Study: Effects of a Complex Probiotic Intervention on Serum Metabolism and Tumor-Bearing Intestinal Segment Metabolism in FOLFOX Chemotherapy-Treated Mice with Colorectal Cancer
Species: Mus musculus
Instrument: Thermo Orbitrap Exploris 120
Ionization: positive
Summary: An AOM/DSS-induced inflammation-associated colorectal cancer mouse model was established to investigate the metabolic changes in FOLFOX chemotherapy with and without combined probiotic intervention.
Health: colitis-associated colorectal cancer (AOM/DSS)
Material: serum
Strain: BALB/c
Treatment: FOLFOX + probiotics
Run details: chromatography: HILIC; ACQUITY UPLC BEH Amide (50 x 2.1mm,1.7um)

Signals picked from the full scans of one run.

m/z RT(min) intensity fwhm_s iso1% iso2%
78.399 0.35 2.9e5 3 - -
426.357 0.36 6.2e5 3 - -
186.149 0.36 2.9e5 3 - -
295.212 0.37 1.7e6 6 - -
259.152 0.37 8.9e5 4 - -
347.222 0.37 5.7e5 5 - -
181.026 0.37 5.1e5 5 - -
430.377 0.37 4.2e5 12 - -
435.394 0.37 3.5e5 3 - -
109.101 0.37 2.3e5 3 - -
172.133 0.38 1.4e6 3 - -
193.143 0.38 6.8e5 4 - -
90.091 0.38 6.7e5 13 - -
356.265 0.38 5.2e5 3 - -
228.196 0.38 5.1e5 5 - -
702.214 0.38 5.0e5 5 66 48
446.399 0.38 4.5e5 5 - -
628.195 0.38 4.2e5 5 65 -
581.239 0.38 3.9e5 4 - -
339.238 0.38 3.8e5 3 - -
776.233 0.38 3.5e5 5 76 -
526.431 0.38 3.5e5 10 - -
199.169 0.38 3.2e5 3 - -
554.176 0.38 3.1e5 3 - -
496.421 0.38 2.7e5 3 - -
850.252 0.38 2.6e5 3 - -
352.321 0.38 1.9e5 4 - -
101.071 0.38 1.8e5 4 - -
184.060 0.39 3.0e6 3 - -
346.168 0.39 2.0e6 2 - -
137.071 0.39 1.8e6 3 - -
298.222 0.39 1.7e6 3 - -
466.353 0.39 1.7e6 3 - -
381.311 0.39 1.4e6 2 - -
316.145 0.39 1.1e6 3 - -
186.222 0.39 1.1e6 13 - -
99.092 0.39 9.3e5 12 - -
314.129 0.39 7.7e5 4 - -
114.066 0.39 7.2e5 12 - -
313.145 0.39 5.2e5 3 - -
614.484 0.39 4.8e5 6 - -
166.050 0.39 4.7e5 3 - -
570.458 0.39 4.7e5 11 - -
217.180 0.39 4.6e5 3 - -
132.102 0.39 3.8e5 11 - -
584.473 0.39 3.4e5 4 - -
658.511 0.39 3.3e5 3 - -
540.445 0.39 3.2e5 10 - -
628.500 0.39 3.1e5 9 - -
482.405 0.39 3.0e5 12 - -
600.469 0.39 2.9e5 3 - -
288.253 0.39 2.9e5 3 - -
294.243 0.39 2.9e5 3 - -
147.055 0.39 2.8e5 3 - -
104.071 0.39 2.3e5 3 - -
245.136 0.40 2.4e6 3 - -
88.076 0.40 2.0e6 3 - -
255.065 0.40 2.0e6 2 - -
179.128 0.40 1.9e6 3 - -
157.076 0.40 1.7e6 4 - -
117.102 0.40 1.6e6 2 - -
172.087 0.40 1.6e6 4 - -
146.060 0.40 1.3e6 3 - -
114.091 0.40 1.2e6 4 - -
159.092 0.40 1.1e6 4 - -
342.249 0.40 8.8e5 3 - -
262.201 0.40 8.5e5 3 - -
103.075 0.40 8.4e5 5 - -
261.110 0.40 6.5e5 3 - -
122.071 0.40 5.4e5 9 - -
147.102 0.40 4.9e5 4 - -
148.039 0.40 4.7e5 3 - -
369.352 0.40 3.4e5 5 - -
672.527 0.40 2.6e5 3 - -
315.161 0.41 2.9e6 3 - -
740.524 0.41 2.4e6 4 62 -
284.207 0.41 2.0e6 3 - -
220.108 0.41 1.7e6 3 - -
768.553 0.41 1.5e6 4 57 -
219.076 0.41 1.3e6 3 - -
108.056 0.41 8.7e5 9 - -
328.234 0.41 7.8e5 6 - -
132.044 0.41 6.0e5 3 - -
102.055 0.41 2.3e5 5 - -
221.092 0.42 3.1e6 3 - -
231.120 0.42 2.2e6 2 - -
349.238 0.42 1.8e6 2 - -
359.151 0.42 1.7e6 3 - -
165.112 0.42 1.5e6 3 - -
254.196 0.42 1.2e6 3 - -
90.055 0.42 9.1e5 3 - -
156.138 0.42 7.7e5 4 - -
329.140 0.42 5.8e5 5 - -
98.096 0.42 4.4e5 5 - -
226.159 0.42 4.3e5 12 - -
237.149 0.42 3.8e5 5 - -
907.577 0.43 2.4e6 2 - -
253.165 0.43 1.1e6 3 - -
781.629 0.43 1.1e6 5 - -
304.285 0.43 1.0e6 3 - -
